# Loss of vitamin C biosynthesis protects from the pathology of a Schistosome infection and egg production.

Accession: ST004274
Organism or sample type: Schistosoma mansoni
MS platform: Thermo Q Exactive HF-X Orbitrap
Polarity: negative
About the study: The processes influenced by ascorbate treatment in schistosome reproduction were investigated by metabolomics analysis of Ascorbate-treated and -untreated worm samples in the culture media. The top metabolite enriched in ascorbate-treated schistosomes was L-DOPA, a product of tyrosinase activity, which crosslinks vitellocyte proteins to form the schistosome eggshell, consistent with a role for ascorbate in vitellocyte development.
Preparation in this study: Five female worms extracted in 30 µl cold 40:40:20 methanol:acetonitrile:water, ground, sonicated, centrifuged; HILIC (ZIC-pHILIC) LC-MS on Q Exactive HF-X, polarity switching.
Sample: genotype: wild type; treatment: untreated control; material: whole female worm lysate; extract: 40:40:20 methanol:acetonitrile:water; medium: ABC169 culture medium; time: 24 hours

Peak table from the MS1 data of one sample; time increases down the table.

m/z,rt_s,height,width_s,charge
177.040,423,1.5e5,28,-
283.030,424,1.3e6,24,-
164.039,424,1.1e6,8,-
397.116,424,3.1e5,13,-
217.025,424,3.1e5,24,-
227.104,424,3.0e5,11,-
318.010,424,2.9e5,16,-
215.053,424,1.7e5,32,-
302.136,424,1.6e5,9,-
112.016,424,1.4e5,6,-
179.013,424,1.1e5,11,-
247.063,424,1.1e5,8,-
101.024,425,1.9e6,14,-
137.987,425,6.7e5,23,-
108.902,425,5.6e5,46,-
282.034,425,3.1e5,9,-
196.065,425,3.1e5,15,-
78.959,425,1.8e5,14,-
179.060,425,1.7e5,7,-
136.048,425,1.6e5,15,-
215.007,425,1.5e5,16,-
179.051,425,1.5e5,8,-
483.919,425,1.2e5,15,-
94.981,426,2.8e6,6,-
215.050,426,2.4e5,28,-
132.946,426,2.3e5,86,-
127.076,426,2.0e5,12,-
179.100,426,1.4e5,14,-
546.172,426,1.3e5,9,-
286.772,426,1.2e5,31,-
156.993,426,1.2e5,9,-
218.033,427,2.7e6,33,-
105.019,427,2.0e6,8,-
319.007,427,8.2e5,19,1
293.069,427,6.4e5,7,-
547.168,427,4.1e5,16,1
89.009,427,2.9e5,24,-
126.031,427,1.7e5,16,-
154.966,427,1.4e5,31,-
555.154,427,1.3e5,8,-
